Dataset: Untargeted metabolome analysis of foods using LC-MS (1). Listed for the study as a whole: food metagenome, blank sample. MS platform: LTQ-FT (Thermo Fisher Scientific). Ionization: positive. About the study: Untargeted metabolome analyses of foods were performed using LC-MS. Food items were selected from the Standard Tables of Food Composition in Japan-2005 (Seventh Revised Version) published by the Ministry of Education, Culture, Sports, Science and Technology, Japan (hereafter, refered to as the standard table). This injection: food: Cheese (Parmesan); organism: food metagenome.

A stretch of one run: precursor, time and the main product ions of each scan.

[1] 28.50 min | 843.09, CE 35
240.22  11,
334.43  16,
365.90  9,
564.41  44,
582.18  17,
611.25  72,
612.37  14,
677.41  33,
733.01  17,
741.64  48,
763.10  49,
770.93  34,
772.04  54,
807.01  18,
825.19  19,
830.46  100

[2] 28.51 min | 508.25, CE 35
221.29  3,
233.09  3,
249.07  34,
260.23  24,
282.19  2,
334.15  9,
362.24  100,
392.53  3,
417.39  6,
432.45  3,
488.32  2,
490.55  10,
491.36  2

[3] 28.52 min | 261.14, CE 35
128.99  25,
130.08  2,
147.10  7,
243.07  100,
244.21  4

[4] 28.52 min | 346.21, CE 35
187.12  4,
212.15  4,
213.10  3,
229.10  16,
247.23  100,
257.26  5,
286.19  2,
287.23  4,
300.11  4,
328.15  5,
329.21  2

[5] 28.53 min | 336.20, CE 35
272.30  3,
300.02  4,
318.09  4,
327.83  100

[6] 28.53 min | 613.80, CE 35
274.39  17,
279.21  27,
290.83  36,
316.27  35,
334.21  10,
335.12  27,
343.67  11,
365.89  20,
375.09  44,
376.29  46,
377.42  34,
452.33  32,
482.15  28,
495.52  37,
498.50  22,
515.32  50,
522.62  11,
531.25  61,
568.31  10,
578.09  20,
586.53  75,
595.27  100,
596.57  12,
597.71  16,
601.65  81,
603.11  11

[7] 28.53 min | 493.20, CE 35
147.97  7,
200.77  8,
212.98  5,
215.01  7,
247.10  14,
251.88  2,
265.09  8,
270.05  37,
279.07  15,
300.01  48,
301.07  3,
318.04  27,
328.13  48,
329.23  13,
346.20  100,
347.89  2,
351.01  4,
360.24  3,
364.41  4,
376.21  8,
383.92  6,
394.20  44,
410.99  4,
429.34  9,
457.32  23,
475.06  57,
484.67  10

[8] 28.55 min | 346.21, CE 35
212.12  4,
229.15  13,
247.21  100,
257.21  2,
286.26  3,
287.28  2,
311.26  2,
328.18  4,
329.19  3

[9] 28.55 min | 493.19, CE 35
214.85  3,
246.94  8,
252.21  8,
270.14  27,
279.11  16,
299.20  3,
300.24  6,
301.20  3,
318.20  23,
328.05  41,
329.17  7,
346.09  100,
376.20  11,
394.14  29,
404.37  3,
429.28  28,
449.84  2,
457.15  24,
459.83  2,
470.15  3,
475.28  27,
484.16  3

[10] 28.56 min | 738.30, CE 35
448.87  19,
572.23  18,
701.34  58,
720.15  100

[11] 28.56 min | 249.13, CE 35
103.94  100,
115.02  7,
118.01  3,
119.91  3,
131.35  5,
150.03  5,
156.55  3,
158.41  4,
159.11  4,
166.32  3,
172.86  9,
201.23  27,
203.12  10,
205.06  54,
220.64  7,
231.14  7,
232.06  25

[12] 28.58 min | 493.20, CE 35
215.06  9,
216.68  2,
239.31  7,
246.80  9,
251.98  13,
253.11  2,
262.04  3,
267.16  5,
270.06  27,
279.13  15,
299.82  13,
318.00  41,
328.06  50,
329.05  3,
336.03  10,
346.09  100,
364.14  9,
376.04  17,
386.31  9,
394.24  35,
409.47  5,
427.17  22,
429.44  20,
447.01  14,
457.18  41,
468.62  5,
475.17  47

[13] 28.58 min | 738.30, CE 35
290.25  9,
383.43  7,
430.66  11,
486.92  6,
498.93  3,
517.21  13,
535.28  32,
560.19  17,
597.51  19,
598.47  27,
639.13  23,
720.11  100

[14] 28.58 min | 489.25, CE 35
148.00  20,
200.05  3,
215.08  5,
225.04  3,
229.18  8,
243.04  30,
246.12  3,
247.07  81,
261.41  6,
282.22  4,
296.27  26,
324.00  80,
342.27  100,
403.83  5,
412.76  3,
443.29  8,
453.24  2,
470.27  3,
471.28  29,
472.15  12,
477.69  6

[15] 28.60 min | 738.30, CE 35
431.17  6,
440.33  28,
499.37  7,
517.87  13,
548.20  25,
598.99  13,
719.47  7,
720.24  100

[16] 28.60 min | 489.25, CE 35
147.99  19,
196.84  4,
214.93  5,
224.94  6,
229.09  20,
243.07  22,
244.16  3,
247.07  100,
296.14  23,
297.09  3,
313.99  5,
324.09  72,
342.07  69,
372.17  6,
376.44  3,
417.35  4,
425.42  2,
442.83  3,
443.85  3,
453.30  4,
469.49  3,
471.04  33

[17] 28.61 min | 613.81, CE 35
239.83  42,
244.02  20,
319.33  41,
365.51  20,
406.14  100,
414.00  15,
437.25  45,
438.16  44,
445.34  19,
448.29  75,
450.91  45,
468.26  22,
472.02  22,
482.48  20,
498.20  20,
518.85  17,
522.71  48,
524.42  17,
534.27  16,
541.04  41,
547.67  52,
569.37  44,
576.01  28,
577.01  37,
595.31  78,
596.33  83,
597.52  69,
604.75  16

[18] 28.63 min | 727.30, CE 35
221.81  28,
227.99  10,
262.12  11,
279.20  100,
285.41  3,
297.24  4,
327.37  4,
342.28  4,
355.28  9,
369.04  3,
429.11  6,
447.65  3,
449.24  4,
466.38  3,
470.32  4,
482.86  4,
488.04  22,
489.50  7,
505.98  3,
518.21  5,
561.17  3,
562.44  4,
594.15  4,
595.59  8,
629.81  8,
648.51  13,
709.10  22,
709.99  15

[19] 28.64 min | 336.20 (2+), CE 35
272.15  3,
300.19  5,
318.24  5,
327.85  100,
372.28  8,
485.45  3,
540.48  2

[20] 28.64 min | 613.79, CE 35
279.20  21,
335.34  34,
399.27  69,
411.12  77,
447.20  24,
534.59  49,
565.08  49,
586.78  63,
595.37  100,
596.37  41,
597.17  20

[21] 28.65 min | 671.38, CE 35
208.15  9,
226.42  2,
244.19  9,
255.18  25,
272.27  30,
281.41  3,
300.11  41,
301.04  4,
317.32  7,
336.17  4,
352.45  4,
354.30  20,
355.33  53,
356.11  4,
366.29  5,
372.36  23,
394.03  3,
411.26  24,
426.58  2,
428.24  100,
485.48  6,
525.37  5,
574.42  4,
636.01  5,
636.62  13,
646.30  2,
653.30  6,
654.46  41

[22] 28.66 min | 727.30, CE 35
222.17  8,
276.19  4,
279.15  100,
368.88  7,
369.52  2,
402.30  4,
422.31  4,
428.27  6,
429.41  5,
431.05  7,
449.01  9,
488.22  4,
498.27  3,
523.47  3,
540.20  3,
548.49  4,
549.77  3,
559.21  4,
581.35  3,
613.75  3,
617.15  6,
651.78  4,
673.49  8,
691.35  5,
699.34  4,
708.32  8,
709.21  7,
719.23  6

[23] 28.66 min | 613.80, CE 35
204.18  35,
210.21  95,
267.96  49,
274.26  26,
335.18  78,
372.58  67,
375.61  35,
424.15  63,
527.07  36,
530.69  52,
561.07  100,
577.15  28,
595.15  31,
596.42  48

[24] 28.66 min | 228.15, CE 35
146.04  2,
148.20  3,
163.22  3,
167.96  3,
181.98  12,
184.03  3,
186.10  31,
187.14  34,
198.02  2,
199.30  8,
200.05  17,
201.12  10,
205.04  4,
210.02  100,
211.49  6,
212.16  6,
213.14  67,
214.19  4,
219.42  7,
228.25  60

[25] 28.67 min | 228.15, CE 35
69.95  22,
86.06  8,
115.94  100,
132.21  3,
146.90  3,
183.09  32,
185.95  2,
187.17  5,
188.32  2,
211.10  15,
212.21  3,
214.27  2

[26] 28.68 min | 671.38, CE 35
208.24  5,
226.12  4,
227.39  3,
244.17  17,
255.34  16,
270.27  3,
272.18  33,
280.97  4,
283.08  5,
300.17  42,
317.16  7,
336.25  3,
354.26  41,
355.35  59,
372.34  18,
373.18  3,
383.29  7,
385.29  3,
410.00  7,
411.19  18,
428.28  100,
485.51  6,
495.40  4,
507.52  3,
636.51  13,
653.42  10,
654.53  27,
658.82  5

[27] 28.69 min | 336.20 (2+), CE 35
272.18  3,
300.12  6,
318.20  4,
327.85  100,
372.26  7,
485.36  3

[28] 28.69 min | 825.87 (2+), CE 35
274.31  4,
292.38  15,
343.56  16,
454.23  12,
456.86  5,
494.61  7,
501.19  14,
504.09  5,
506.40  13,
567.40  12,
593.21  12,
649.69  11,
680.42  100,
681.26  4,
686.29  12,
692.10  4,
703.49  30,
789.94  19,
808.15  13,
906.58  92,
1068.81  38,
1128.32  15,
1197.59  33,
1201.02  8,
1359.50  76,
1583.99  9

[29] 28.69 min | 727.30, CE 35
222.08  10,
227.59  7,
279.12  100,
312.75  3,
386.39  5,
485.95  4,
488.40  3,
496.22  17,
562.13  4,
598.09  5,
611.89  3,
643.96  3,
655.01  5,
677.78  18,
689.00  5,
700.43  24,
708.22  6,
709.27  6

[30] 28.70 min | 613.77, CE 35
174.85  5,
226.14  9,
317.84  9,
333.38  7,
373.19  24,
442.41  12,
471.04  12,
472.45  18,
481.87  10,
498.13  13,
499.41  31,
551.35  14,
569.61  12,
586.16  7,
595.44  100,
596.56  26,
603.81  13

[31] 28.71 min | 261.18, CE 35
129.03  30,
130.05  2,
147.08  7,
243.10  100,
244.23  3

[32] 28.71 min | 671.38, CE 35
208.14  2,
210.12  2,
226.16  6,
244.15  18,
255.28  6,
272.11  34,
276.34  3,
280.83  10,
300.23  56,
354.27  24,
355.37  39,
368.37  3,
372.27  12,
383.00  6,
397.41  4,
410.93  14,
411.58  6,
428.27  100,
485.95  4,
507.12  7,
555.90  4,
619.44  7,
636.42  4,
653.25  12,
654.45  32,
658.03  6

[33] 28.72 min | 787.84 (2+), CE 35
339.11  17,
482.08  24,
521.39  17,
535.62  46,
545.03  81,
561.31  25,
585.21  100,
726.53  15,
769.20  75,
770.30  60,
1121.19  46,
1283.45  97,
1416.33  12,
1434.38  17,
1456.70  11

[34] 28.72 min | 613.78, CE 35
160.52  82,
260.11  65,
262.88  25,
325.84  100,
335.15  32,
425.26  51,
447.21  52,
551.46  33,
556.03  61,
604.50  35

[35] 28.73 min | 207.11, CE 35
88.98  28,
133.13  69,
145.04  14,
151.07  100,
160.94  11,
171.13  9,
178.86  79,
189.08  11

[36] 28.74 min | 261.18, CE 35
83.87  2,
129.00  37,
129.98  2,
147.05  6,
243.08  100,
244.21  4

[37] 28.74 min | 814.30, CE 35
293.00  28,
369.64  8,
413.20  27,
479.07  16,
496.67  18,
510.23  36,
521.13  38,
539.21  10,
706.41  33,
722.95  15,
796.14  100

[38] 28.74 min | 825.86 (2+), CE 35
273.96  22,
291.92  6,
313.42  6,
352.27  14,
366.16  19,
453.74  18,
460.37  6,
494.93  7,
534.77  15,
547.18  24,
586.15  4,
592.33  39,
599.41  60,
656.80  6,
680.35  100,
681.82  11,
703.52  93,
706.72  10,
723.80  6,
906.52  43,
948.52  20,
1068.54  74,
1086.65  14,
1127.19  17,
1136.20  7,
1342.37  7,
1359.51  30,
1360.11  5

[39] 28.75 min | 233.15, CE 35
73.90  3,
131.96  10,
187.15  59,
215.12  100

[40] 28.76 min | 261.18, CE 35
129.04  32,
129.98  2,
147.03  10,
243.12  100,
244.22  4

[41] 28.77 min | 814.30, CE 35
467.67  14,
479.29  71,
539.10  23,
633.03  14,
665.18  19,
706.03  15,
796.12  100

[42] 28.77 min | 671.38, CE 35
226.09  18,
236.04  14,
244.16  4,
255.22  7,
272.06  7,
280.08  8,
299.73  23,
300.36  84,
301.30  28,
354.48  17,
355.31  61,
356.33  16,
372.47  47,
383.10  4,
412.49  9,
428.30  100,
429.33  17,
480.36  5,
518.00  36,
526.36  22,
566.82  22,
568.72  16,
635.17  29,
636.23  9,
637.57  7,
653.43  9,
654.34  16,
655.72  23

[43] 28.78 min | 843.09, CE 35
501.17  16,
594.11  14,
611.11  19,
612.66  9,
622.34  10,
727.62  46,
755.69  47,
820.66  100

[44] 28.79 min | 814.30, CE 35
318.22  71,
350.11  6,
406.84  34,
441.97  8,
479.29  50,
504.61  15,
520.53  6,
521.28  99,
539.39  11,
572.08  15,
583.02  30,
599.69  37,
668.35  9,
717.03  100,
721.95  32,
769.64  30,
790.99  31,
795.44  27,
796.43  92,
797.47  26,
798.51  12

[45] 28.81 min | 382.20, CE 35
129.04  28,
165.22  2,
173.06  8,
182.07  3,
201.05  100,
219.08  8,
277.10  5,
336.21  2,
338.08  3,
346.25  5,
354.21  3,
360.30  3,
364.15  14,
365.06  8

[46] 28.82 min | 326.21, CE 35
183.10  13,
211.00  100,
213.17  39

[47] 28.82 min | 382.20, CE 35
129.05  19,
173.07  10,
201.12  100,
219.29  4,
346.30  4,
361.45  2,
364.24  12,
365.24  10

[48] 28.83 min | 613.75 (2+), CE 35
219.30  17,
262.07  43,
338.28  26,
401.48  12,
426.39  41,
430.33  18,
447.46  18,
453.40  14,
536.02  14,
564.11  49,
574.59  48,
578.15  18,
596.29  55,
705.04  8,
732.61  34,
741.46  11,
742.49  100,
796.96  11,
806.17  14,
810.48  78,
815.33  33,
1001.66  37,
1216.94  7

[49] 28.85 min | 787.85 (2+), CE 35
273.99  15,
292.25  50,
345.34  10,
346.33  12,
500.49  21,
554.32  13,
555.94  82,
561.12  11,
586.79  20,
599.31  41,
604.44  11,
622.43  32,
623.16  33,
703.60  12,
761.39  11,
963.59  100,
992.33  63,
997.47  55,
1066.65  23,
1121.47  22,
1210.17  27,
1283.35  86,
1358.89  10

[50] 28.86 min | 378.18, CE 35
130.00  3,
150.00  4,
158.05  69,
175.09  100,
176.06  12,
204.03  7,
229.05  4,
247.16  4,
282.20  3,
289.03  3,
295.85  3,
298.24  12,
306.17  3,
313.49  5,
315.31  4,
316.25  36,
318.26  8,
322.04  10,
332.21  8,
334.46  5,
336.19  9,
342.23  21,
344.22  2,
360.18  62,
361.21  14,
362.65  3,
364.70  4,
369.17  11

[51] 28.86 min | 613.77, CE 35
216.81  14,
228.21  9,
258.32  10,
315.44  10,
320.88  11,
326.14  20,
348.40  13,
355.96  13,
387.09  16,
406.45  9,
447.45  27,
449.35  13,
480.04  11,
499.16  10,
537.61  31,
541.03  23,
547.80  16,
548.90  19,
555.61  8,
561.60  12,
572.21  39,
573.18  35,
578.47  14,
579.48  9,
591.53  61,
596.79  23,
601.16  100,
602.24  23
